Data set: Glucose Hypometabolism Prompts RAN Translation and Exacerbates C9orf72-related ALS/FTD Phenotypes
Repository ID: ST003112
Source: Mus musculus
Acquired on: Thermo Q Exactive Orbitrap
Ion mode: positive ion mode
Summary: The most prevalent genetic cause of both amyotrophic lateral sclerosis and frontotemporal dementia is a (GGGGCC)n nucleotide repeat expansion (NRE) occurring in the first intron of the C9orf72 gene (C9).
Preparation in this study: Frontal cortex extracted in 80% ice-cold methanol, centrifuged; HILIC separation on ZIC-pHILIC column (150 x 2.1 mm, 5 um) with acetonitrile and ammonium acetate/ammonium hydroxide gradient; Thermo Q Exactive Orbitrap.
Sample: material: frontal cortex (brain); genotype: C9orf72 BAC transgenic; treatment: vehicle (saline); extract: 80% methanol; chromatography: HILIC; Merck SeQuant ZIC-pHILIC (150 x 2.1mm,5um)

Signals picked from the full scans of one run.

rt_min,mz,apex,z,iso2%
13.11,304.174,3.9e4,-,-
13.11,121.076,2.4e4,-,-
13.11,166.107,2.3e4,-,-
13.13,431.175,5.9e4,-,-
13.13,621.567,4.6e4,-,-
13.13,408.027,2.5e4,-,-
13.13,232.117,2.2e4,-,-
13.15,405.160,9.7e4,-,-
13.15,462.040,3.6e4,-,-
13.15,235.080,2.9e4,-,-
13.17,190.156,8.1e4,-,-
13.17,710.219,6.9e4,-,-
13.17,144.138,6.6e4,-,-
13.17,208.132,2.7e4,-,-
13.19,727.120,1.1e5,-,-
13.19,155.117,6.6e4,-,-
13.19,442.041,6.6e4,-,-
13.19,417.160,4.8e4,-,-
13.19,709.646,3.7e4,-,-
13.19,402.020,3.3e4,-,-
13.19,749.102,3.0e4,-,-
13.19,522.007,2.9e4,-,-
13.19,710.505,2.9e4,-,-
13.19,232.169,2.2e4,-,-
13.21,262.050,5.8e4,-,-
13.21,621.442,5.7e4,-,-
13.21,827.920,5.7e4,-,-
13.21,178.992,5.3e4,-,-
13.21,257.148,5.1e4,-,-
13.21,329.073,4.3e4,-,-
13.21,506.004,3.3e4,-,-
13.21,205.154,3.1e4,-,-
13.21,170.117,2.4e4,-,-
13.23,243.026,9.3e4,-,-
13.23,191.163,6.9e4,-,-
13.23,366.095,5.5e4,-,-
13.23,212.105,5.0e4,-,-
13.23,298.186,4.8e4,-,-
13.23,291.117,3.9e4,-,-
13.23,422.104,3.1e4,-,-
13.23,163.139,3.0e4,-,-
13.23,133.075,2.6e4,-,-
13.23,244.190,2.3e4,-,-
13.25,471.217,2.7e5,1,-
13.25,323.089,7.1e4,-,-
13.25,225.015,6.1e4,-,-
13.25,127.039,4.6e4,-,-
13.25,163.126,3.1e4,-,-
13.25,624.092,2.8e4,-,-
13.25,230.230,2.7e4,-,-
13.25,930.116,2.4e4,-,-
13.25,537.164,2.2e4,-,-
13.28,158.117,8.7e4,-,-
13.28,621.318,5.3e4,-,-
13.28,125.107,4.5e4,-,-
13.28,117.065,4.4e4,-,-
13.30,405.008,3.3e5,1,-
13.30,422.034,3.1e5,1,-
13.30,709.933,9.5e4,-,-
13.30,334.123,8.1e4,-,-
13.30,828.087,6.0e4,-,-
13.30,191.065,5.6e4,-,-
13.30,140.070,4.5e4,-,-
13.30,157.097,4.0e4,-,-
13.30,198.075,4.0e4,-,-
13.30,140.010,2.8e4,-,-
13.30,119.081,2.6e4,-,-
13.30,220.081,2.3e4,-,-
13.32,283.018,8.8e4,-,-
13.32,538.082,7.7e4,-,-
13.32,212.085,5.5e4,-,-
13.32,147.112,2.6e4,-,-
13.32,212.081,2.3e4,-,-
13.34,359.084,1.8e5,1,-
13.34,589.042,1.1e5,1,-
13.34,567.060,3.8e4,-,-
13.34,611.024,3.6e4,-,-
13.34,163.125,3.3e4,-,-
13.34,828.587,2.7e4,-,-
13.36,351.067,2.2e4,-,-
13.38,162.055,2.6e4,-,-
13.40,97.076,4.8e4,-,-
13.40,302.062,4.5e4,-,-
13.40,163.139,3.3e4,-,-
13.40,621.693,2.6e4,-,-
13.40,237.195,2.1e4,-,-
13.42,248.086,2.8e4,-,-
13.42,187.180,2.5e4,-,-
13.42,125.090,2.3e4,-,-
13.44,277.090,1.1e5,-,-
13.44,152.081,3.4e4,-,-
13.47,214.070,5.3e4,-,-
13.47,828.422,4.0e4,-,-
13.47,164.081,3.2e4,-,-
13.49,488.189,2.2e5,1,-
13.49,278.099,1.4e5,-,-
13.49,419.042,3.5e4,-,-
13.49,744.079,3.2e4,-,-
13.49,302.052,2.7e4,-,-
13.49,553.197,2.5e4,-,-
